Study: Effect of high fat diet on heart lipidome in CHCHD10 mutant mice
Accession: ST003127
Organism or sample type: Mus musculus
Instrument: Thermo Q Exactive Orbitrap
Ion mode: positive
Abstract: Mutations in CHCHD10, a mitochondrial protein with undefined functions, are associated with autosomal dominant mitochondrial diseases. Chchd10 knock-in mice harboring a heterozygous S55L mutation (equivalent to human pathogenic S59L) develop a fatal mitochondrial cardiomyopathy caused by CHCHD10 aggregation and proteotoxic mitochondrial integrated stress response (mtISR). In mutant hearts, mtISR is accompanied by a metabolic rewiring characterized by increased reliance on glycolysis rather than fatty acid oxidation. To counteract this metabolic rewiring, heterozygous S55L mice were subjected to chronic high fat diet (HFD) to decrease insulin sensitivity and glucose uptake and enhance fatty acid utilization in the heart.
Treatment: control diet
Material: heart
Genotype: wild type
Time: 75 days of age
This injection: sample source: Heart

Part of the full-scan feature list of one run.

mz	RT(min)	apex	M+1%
677.5476	21.93	1.1e6	52
832.6754	21.93	9.3e5	47
652.6335	21.93	7.1e5	43
660.6294	21.93	6.2e5	44
681.6853	21.93	4.0e5	-
640.6231	21.95	1.6e6	47
572.5760	21.95	4.4e5	44
858.6926	21.97	1.3e6	54
721.7173	21.97	7.7e5	57
653.5483	21.97	6.7e5	-
648.5919	21.97	5.8e5	40
662.6050	21.97	5.7e5	47
818.7176	21.99	2.0e6	26
735.7329	21.99	8.5e5	66
654.5682	21.99	8.0e5	-
628.5519	21.99	3.7e5	-
834.6782	22.01	4.3e6	53
812.6964	22.01	3.8e6	51
794.6858	22.01	1.0e6	66
678.6501	22.01	5.9e5	47
666.6854	22.03	2.2e6	48
652.6727	22.03	1.3e6	49
851.6959	22.03	1.2e6	54
651.6501	22.03	8.1e5	-
637.6361	22.03	7.7e5	25
856.7139	22.03	7.6e5	57
1186.1881	22.03	5.4e5	109
1084.8593	22.03	4.4e5	65
638.6578	22.03	3.7e5	58
310.3102	22.03	3.6e5	-
680.5824	22.06	1.3e6	45
596.5973	22.06	1.1e6	-
1098.8749	22.06	1.1e6	62
742.6343	22.06	3.7e5	-
884.7085	22.06	3.4e5	72
771.7364	22.06	3.3e5	-
906.2581	22.08	4.8e6	-
907.2591	22.08	4.6e6	87
804.6829	22.08	2.4e6	53
1033.7432	22.08	1.8e6	77
706.5974	22.08	8.2e5	53
575.5030	22.08	5.5e5	41
1055.7266	22.08	4.5e5	63
1028.7882	22.10	3.6e6	68
577.5185	22.10	2.2e6	44
774.3557	22.10	1.0e6	32
756.5355	22.10	4.3e5	44
1002.7753	22.10	3.5e5	69
631.5652	22.12	6.5e6	46
619.5269	22.12	6.0e6	41
367.3202	22.12	3.9e6	29
687.5318	22.12	2.2e6	44
649.5757	22.12	1.6e6	51
744.5907	22.12	6.4e5	62
1052.7626	22.12	6.0e5	73
1047.8121	22.12	4.3e5	75
758.3817	22.12	3.8e5	-
704.5053	22.12	3.3e5	59
579.5344	22.14	6.4e6	47
661.5161	22.14	3.8e6	41
313.2732	22.14	3.5e6	16
834.5979	22.14	3.5e6	-
810.5998	22.14	3.0e6	49
623.5608	22.14	2.9e6	40
788.6151	22.14	2.8e6	-
760.5840	22.14	2.8e6	43
753.4275	22.14	1.9e6	35
786.5995	22.14	1.7e6	-
836.6122	22.14	1.4e6	50
813.6834	22.14	1.0e6	49
768.5528	22.14	9.8e5	52
635.5004	22.14	8.9e5	57
776.5580	22.14	8.7e5	-
1056.8006	22.14	8.6e5	73
808.5810	22.14	7.9e5	-
730.5185	22.14	7.4e5	50
794.5654	22.14	6.8e5	36
597.5444	22.14	6.0e5	-
1017.8063	22.14	5.2e5	-
1016.8037	22.14	5.0e5	-
674.6057	22.14	4.6e5	-
1095.9404	22.14	4.5e5	63
1059.7580	22.14	3.4e5	-
790.5691	22.14	3.2e5	-
994.8212	22.16	3.4e6	74
816.6471	22.16	5.6e5	54
682.6346	22.16	4.3e5	69
993.7509	22.16	3.2e5	-
581.5508	22.18	2.2e6	33
686.5844	22.18	1.9e6	48
563.5391	22.18	1.8e6	44
706.6806	22.18	8.1e5	50
658.5819	22.18	4.6e5	-
537.5228	22.18	3.7e5	-
692.6182	22.20	4.6e6	53
749.7483	22.20	2.7e6	52
735.7324	22.20	1.9e6	56
692.6647	22.20	1.3e6	43
1054.8051	22.20	8.4e5	68
697.5731	22.20	8.1e5	45
612.6068	22.20	7.0e5	46
721.7174	22.20	6.8e5	47
894.6931	22.22	4.8e5	46
922.7234	22.22	3.4e5	-
846.6936	22.24	4.7e6	59
666.6491	22.24	2.9e6	44
660.5683	22.24	2.4e6	45
680.6654	22.24	1.8e6	35
806.6859	22.24	1.1e6	41
780.6695	22.24	1.1e6	45
264.2681	22.24	7.1e5	23
754.6552	22.24	6.5e5	56
760.6203	22.24	5.1e5	35
684.6506	22.24	4.2e5	40
674.6433	22.24	4.1e5	-
723.7327	22.26	5.6e6	50
709.7171	22.26	4.2e6	57
586.5917	22.26	1.8e6	49
695.6993	22.26	1.4e6	46
654.6382	22.26	1.3e6	54
580.6022	22.26	1.3e6	40
695.5019	22.26	7.5e5	54
1112.8904	22.26	7.1e5	64
809.6970	22.26	6.1e5	74
1007.7874	22.26	5.3e5	-
986.7552	22.26	4.1e5	62
1104.8200	22.26	4.0e5	57
831.7303	22.26	3.9e5	57
1126.9064	22.28	1.0e6	73
826.7104	22.28	4.1e5	-
595.5839	22.28	3.7e5	-
606.6903	22.28	3.3e5	58
843.7303	22.30	5.7e6	56
607.5659	22.30	5.8e5	-
589.5550	22.30	4.6e5	-
846.6348	22.30	3.7e5	79
907.7786	22.30	3.3e5	-
898.7233	22.32	5.9e5	-
771.7365	22.32	4.9e5	54
732.6140	22.34	3.7e5	-
1012.7709	22.34	3.1e5	-
749.5473	22.36	2.8e6	71
786.6381	22.36	1.3e6	-
765.5225	22.36	1.1e6	43
906.7733	22.36	5.4e5	-
771.6027	22.38	1.9e6	47
980.2775	22.38	1.8e6	93
718.6341	22.38	1.7e6	50
645.4881	22.38	1.0e6	42
787.6199	22.38	7.6e5	-
577.4256	22.38	7.4e5	43
535.3784	22.38	7.0e5	37
768.6714	22.38	6.1e5	72
467.3154	22.38	5.3e5	-
610.6119	22.38	5.3e5	55
509.3626	22.38	5.1e5	-
523.3786	22.38	4.8e5	-
441.2994	22.38	4.7e5	-
591.4414	22.38	4.7e5	-
1036.7663	22.38	4.5e5	-
603.4412	22.38	4.1e5	-
399.2524	22.38	3.7e5	-
899.7271	22.38	3.3e5	-
680.6181	22.40	2.2e6	52
792.5528	22.40	1.7e6	52
626.5896	22.40	1.4e6	39
1014.7865	22.40	1.1e6	63
930.7751	22.40	1.0e6	56
657.5848	22.40	9.5e5	-
904.7589	22.40	8.9e5	65
758.5677	22.40	7.4e5	-
671.5036	22.40	6.0e5	42
794.6874	22.40	5.9e5	68
785.6182	22.40	5.3e5	-
571.4726	22.40	4.8e5	44
790.5374	22.40	4.7e5	-
455.3150	22.40	4.5e5	-
856.7087	22.40	4.4e5	60
1008.7969	22.40	3.9e5	48
830.6622	22.42	3.7e6	50
621.4870	22.42	2.7e6	40
654.6026	22.42	2.6e6	45
651.6473	22.42	1.7e6	23
676.6585	22.42	9.2e5	41
812.6961	22.42	8.1e5	-
385.2731	22.42	8.0e5	38
698.6078	22.42	6.5e5	53
764.5216	22.42	6.0e5	-
1040.8018	22.42	4.9e5	76
1028.7890	22.42	4.0e5	-
1049.8243	22.42	3.9e5	-
1080.8187	22.42	3.9e5	73
1013.7769	22.42	3.6e5	-
282.2787	22.42	3.4e5	-
758.6275	22.42	3.4e5	-
577.5188	22.44	4.5e6	40
1004.7880	22.44	3.3e6	72
662.9467	22.44	7.4e5	-
620.5746	22.44	5.9e5	-
744.6470	22.44	5.5e5	-
